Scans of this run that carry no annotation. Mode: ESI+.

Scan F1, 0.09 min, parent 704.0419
472.292	4
546.741	4
571.755	3
583.621	3
590.872	3
594.859	3
643.923	5
644.013	100
645.015	21
646.014	10

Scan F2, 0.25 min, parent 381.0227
80.949	14
82.945	19
164.930	9
198.860	13
199.987	12
203.051	100
204.053	10
206.886	9
207.010	11
214.893	7
255.030	16
309.039	11
323.015	12
381.023	66

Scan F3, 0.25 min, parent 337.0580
82.944	3
98.916	3
138.050	3
175.041	4
178.007	6
203.043	3
204.022	14
221.043	3
233.051	6
265.059	3
275.053	3
279.052	12
293.068	3
337.059	100

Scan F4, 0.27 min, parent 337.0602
132.003	4
138.051	2
146.018	2
175.043	2
178.005	2
203.076	4
204.022	13
204.080	1
221.088	1
247.066	3
277.040	1
279.055	9
280.056	1
337.061	100

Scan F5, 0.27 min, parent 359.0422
132.004	1
160.028	1
199.991	6
204.023	5
255.031	2
269.045	18
270.051	1
271.062	2
287.058	3
301.034	7
313.031	1
315.049	6
341.037	1
359.043	100

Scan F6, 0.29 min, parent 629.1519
315.078	14
337.060	100
338.064	11
629.154	9

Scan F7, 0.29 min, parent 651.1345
315.079	100
316.083	14
359.042	59
360.044	11
651.133	39

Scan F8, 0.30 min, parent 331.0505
124.008	3
173.059	3
179.044	3
181.062	4
184.016	4
203.052	3
207.045	7
212.998	3
225.053	13
243.062	3
261.075	5
287.051	17
305.063	12
331.052	100

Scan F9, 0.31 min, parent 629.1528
315.079	12
337.060	100
338.063	13
629.150	9

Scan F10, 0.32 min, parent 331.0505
126.023	4
128.038	4
143.048	5
153.032	5
162.045	5
171.036	4
196.076	4
225.052	25
243.065	11
269.041	17
287.052	29
305.062	20
315.004	4
331.053	100

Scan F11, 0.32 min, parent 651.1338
315.079	100
316.082	17
359.040	62
360.045	10
651.138	22

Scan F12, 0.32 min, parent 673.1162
199.991	5
204.022	4
315.078	70
316.077	8
331.046	13
337.061	62
338.067	9
359.040	8
381.026	32
382.033	6
396.992	9
479.007	5
544.953	5
673.115	100

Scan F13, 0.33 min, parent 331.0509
183.046	8
213.060	6
225.057	7
227.028	4
229.059	5
243.059	20
244.065	4
251.034	5
253.031	4
261.077	12
269.041	10
287.058	19
305.061	13
331.051	100

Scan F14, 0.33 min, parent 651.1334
315.079	100
316.083	7
359.042	62
360.042	5
651.139	18

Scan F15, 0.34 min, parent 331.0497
125.106	3
195.043	6
203.051	6
217.079	4
225.050	6
241.046	3
243.067	8
244.063	3
261.034	5
269.046	7
287.054	8
305.066	12
308.288	3
331.054	100

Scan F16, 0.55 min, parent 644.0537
203.053	44
258.845	41
266.845	49
294.105	37
305.996	48
353.025	100
398.966	34
510.850	45
528.114	35
531.514	55
539.925	41
581.814	39
592.879	49
612.648	55

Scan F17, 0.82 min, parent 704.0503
84.910	6
180.891	7
304.978	7
364.782	7
368.806	7
380.883	4
438.956	6
496.845	4
506.808	5
549.913	10
563.340	6
644.010	100
644.114	8
645.016	22

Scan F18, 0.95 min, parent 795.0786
173.078	16
174.049	21
175.048	7
340.909	7
429.024	6
430.924	7
643.886	6
644.007	100
645.001	6
647.015	9
655.164	6
704.324	7
735.928	6
777.016	7

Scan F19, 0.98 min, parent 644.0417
304.890	35
326.929	63
390.972	55
448.938	53
457.904	75
480.990	51
532.927	33
537.812	100
564.618	55
569.693	39
583.297	53
585.873	35
597.019	53
605.856	47

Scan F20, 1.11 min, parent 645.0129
83.022	33
352.229	29
396.990	15
502.902	30
522.816	15
525.924	16
600.867	16
645.008	100

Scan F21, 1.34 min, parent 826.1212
188.069	21
205.096	15
210.053	6
237.241	11
249.059	8
411.980	7
413.990	7
539.989	6
604.852	6
622.032	100
623.036	10
643.940	7
643.996	6
703.996	6

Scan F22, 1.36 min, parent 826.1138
188.070	12
190.080	6
203.053	7
205.096	40
374.945	8
475.997	7
502.884	6
534.927	7
553.762	6
622.026	100
623.036	25
644.035	10
654.996	8
725.272	7

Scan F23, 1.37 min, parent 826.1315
188.063	12
203.054	7
205.095	16
250.061	6
338.361	7
448.077	7
512.854	6
526.905	7
621.876	6
622.031	100
623.024	22
624.040	8
748.479	7
768.449	7

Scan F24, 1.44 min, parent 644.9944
132.981	45
403.024	100
437.960	66
605.174	76
614.997	66
635.196	45

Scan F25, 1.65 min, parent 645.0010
107.966	17
140.063	16
319.655	12
379.022	11
440.839	15
476.860	13
478.965	19
536.078	22
551.042	17
590.924	16
645.006	100

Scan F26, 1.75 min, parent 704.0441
233.999	4
396.887	5
479.014	5
510.859	4
519.026	5
524.939	6
546.843	6
570.683	4
593.812	7
601.249	5
643.931	10
644.008	100
645.014	27
646.015	5

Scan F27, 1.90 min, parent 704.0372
175.035	5
324.860	6
376.204	7
402.085	5
501.928	6
546.057	8
558.949	5
601.865	7
605.892	5
609.899	7
644.014	100
644.394	8
644.836	10
645.008	15

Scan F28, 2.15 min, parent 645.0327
356.929	73
381.034	58
423.942	62
465.953	82
483.220	100
490.866	64
496.772	56
527.757	67
535.593	64
548.820	56
562.828	58
603.086	62
622.791	78
625.429	100

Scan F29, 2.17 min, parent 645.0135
83.023	32
351.026	26
370.917	31
383.032	33
404.820	29
440.856	32
442.937	30
484.800	23
500.895	19
528.879	32
549.779	35
579.047	22
625.428	42
645.006	100

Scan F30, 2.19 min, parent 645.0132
144.043	31
168.937	35
280.139	32
331.213	30
371.244	32
384.837	24
495.842	26
503.150	32
537.650	32
546.712	29
569.060	22
576.791	34
642.000	30
645.019	100

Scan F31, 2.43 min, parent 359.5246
120.079	100
121.086	13
158.092	10
170.108	13
175.120	34
195.109	11
210.121	33
254.161	14
255.161	11
272.151	13
322.183	38
329.664	17
353.855	13
354.858	11

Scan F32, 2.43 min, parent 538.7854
129.112	5
155.080	6
213.142	5
220.905	6
239.118	7
272.827	6
320.858	5
369.181	6
384.198	7
406.869	5
460.729	6
509.254	11
522.265	5
538.784	100

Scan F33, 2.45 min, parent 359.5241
86.058	12
120.080	100
121.083	18
175.121	25
210.122	64
235.111	9
254.158	29
268.132	9
286.153	9
305.163	9
322.187	30
329.670	43
330.172	10
353.850	17

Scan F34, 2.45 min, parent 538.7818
80.957	12
104.054	10
146.084	11
157.106	15
228.142	10
305.165	9
410.780	9
430.911	10
528.262	12
530.271	9
532.233	10
536.310	14
536.626	14
538.783	100

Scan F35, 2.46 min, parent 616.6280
159.073	16
187.071	46
344.997	16
393.965	16
401.451	15
413.972	29
428.143	18
478.258	30
540.003	100
554.600	16
558.019	20
572.869	16
610.621	37
616.625	44

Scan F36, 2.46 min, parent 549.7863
110.067	13
112.088	5
121.044	3
165.083	3
169.072	3
175.119	7
251.127	4
294.010	3
296.148	8
306.122	3
324.154	3
357.136	5
547.990	3
549.788	100

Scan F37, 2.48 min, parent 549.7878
86.096	3
110.070	5
159.089	3
165.082	3
175.115	4
195.086	3
201.153	3
280.121	2
296.149	11
297.162	4
324.141	11
404.157	2
435.176	3
549.788	100

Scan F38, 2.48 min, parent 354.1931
120.079	100
121.082	15
162.110	9
175.118	55
190.099	12
195.111	34
210.126	71
254.161	31
305.157	21
321.671	20
322.190	28
323.166	10
348.189	23
348.858	12

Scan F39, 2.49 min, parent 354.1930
120.080	100
157.109	16
162.109	15
175.118	16
176.113	10
190.096	12
195.110	21
210.124	40
254.157	32
264.155	16
293.016	10
305.158	13
322.187	13
348.187	12

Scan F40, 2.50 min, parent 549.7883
110.073	12
149.023	9
158.092	7
159.090	9
229.092	6
259.110	6
294.992	6
296.149	24
324.142	19
390.988	7
417.920	9
481.496	8
491.177	7
549.788	100

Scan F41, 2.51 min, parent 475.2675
86.096	27
157.131	24
158.134	10
183.150	20
185.130	22
186.129	9
211.138	7
353.160	6
357.721	56
358.226	19
412.240	5
413.896	100
414.232	85
473.214	7

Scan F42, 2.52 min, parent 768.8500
187.071	9
274.101	4
313.113	5
445.250	10
446.261	3
574.293	8
575.294	4
645.328	20
646.335	6
676.819	3
758.407	8
759.418	5
759.845	6
768.850	100

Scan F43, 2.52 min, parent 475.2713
86.096	18
157.132	30
183.150	12
185.126	9
186.127	12
209.100	7
211.141	11
357.718	33
358.224	12
402.258	7
413.894	100
414.234	52
414.897	14
459.257	7

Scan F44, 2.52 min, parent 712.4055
144.062	15
169.097	14
182.082	15
197.136	14
294.187	13
428.257	19
459.258	22
510.266	13
546.532	19
632.881	13
665.371	16
705.881	16
709.810	15
712.408	100

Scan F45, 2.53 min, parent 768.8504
187.069	9
313.113	6
388.226	5
445.254	10
460.163	8
574.291	8
575.297	5
645.323	13
675.821	8
676.321	9
758.414	14
760.354	5
765.732	5
768.851	100

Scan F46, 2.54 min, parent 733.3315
187.069	18
203.069	15
219.111	16
239.103	15
242.070	11
284.094	21
445.241	21
574.287	11
645.329	54
646.340	33
724.311	11
724.358	16
724.832	15
733.337	100

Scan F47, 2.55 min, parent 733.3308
175.075	9
182.074	9
185.055	10
239.100	9
240.127	8
242.071	8
405.221	8
445.251	23
446.147	9
574.293	8
575.298	10
632.301	14
645.333	24
733.331	100

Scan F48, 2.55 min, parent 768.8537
175.120	23
313.107	14
359.128	20
445.242	15
633.345	13
645.325	31
657.818	13
745.394	13
750.995	13
758.426	14
760.371	20
763.208	15
766.388	15
768.847	100

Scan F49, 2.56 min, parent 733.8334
136.073	17
182.081	42
315.177	15
353.137	15
445.250	18
489.171	14
574.286	18
645.326	33
646.307	19
707.385	14
709.410	17
730.814	21
731.699	18
733.843	100

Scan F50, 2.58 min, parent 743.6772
240.134	23
268.132	13
344.122	9
382.188	11
448.257	10
497.198	11
527.917	10
670.369	9
680.849	21
731.662	12
737.678	12
738.340	12
738.675	13
743.677	100

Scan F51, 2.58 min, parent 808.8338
179.040	12
242.086	19
368.160	15
442.151	22
445.255	33
456.133	12
574.291	23
614.193	13
645.012	13
645.333	34
666.815	14
758.403	16
772.373	21
808.830	100

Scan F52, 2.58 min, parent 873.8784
180.052	5
386.165	5
440.227	6
497.207	9
530.285	6
558.190	5
558.911	8
622.817	5
630.738	5
723.280	5
851.260	6
866.414	8
872.339	9
873.880	100

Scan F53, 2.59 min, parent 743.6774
240.116	8
240.137	11
344.118	8
382.176	10
504.774	22
578.310	21
578.802	14
590.882	9
680.353	21
680.829	8
681.357	18
737.993	11
738.340	10
743.677	100

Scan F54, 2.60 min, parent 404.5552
86.097	67
110.071	24
130.063	38
159.076	43
173.128	52
175.118	48
201.148	21
234.119	29
251.151	100
271.178	24
288.199	71
318.150	21
398.891	32
401.283	84

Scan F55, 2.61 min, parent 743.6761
185.093	10
256.091	10
349.982	11
382.180	10
580.284	12
605.798	10
654.983	9
680.354	17
680.855	13
681.348	15
740.540	20
740.714	18
740.875	10
743.676	100

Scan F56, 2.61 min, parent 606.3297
175.117	25
184.060	10
223.157	15
234.125	22
251.147	39
296.151	13
395.115	10
504.266	11
541.293	13
549.784	31
550.294	17
550.353	12
597.332	17
606.329	100

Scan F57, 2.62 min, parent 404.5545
86.096	98
159.093	31
166.060	52
173.127	67
175.119	55
223.151	18
234.121	27
251.148	92
252.154	18
271.178	22
288.202	100
339.672	31
401.288	59
402.293	19

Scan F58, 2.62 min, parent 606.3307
166.062	14
173.131	8
175.119	26
223.149	17
234.119	9
251.150	23
279.138	9
326.257	9
359.233	9
396.941	9
437.229	13
550.800	13
551.792	10
606.333	100

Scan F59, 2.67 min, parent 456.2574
117.067	25
131.000	11
141.099	23
145.056	24
169.095	15
186.126	18
209.143	11
224.100	15
240.087	11
302.927	11
322.187	20
402.235	17
408.241	100
408.912	47

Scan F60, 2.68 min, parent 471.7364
86.095	100
132.100	23
283.125	6
296.148	15
297.122	9
297.152	8
316.121	8
324.139	9
340.148	8
397.176	10
397.683	9
453.185	8
462.721	8
469.564	6

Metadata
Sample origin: Homo sapiens
Instrument: maXis
Project: DrugMetabolism
Accession: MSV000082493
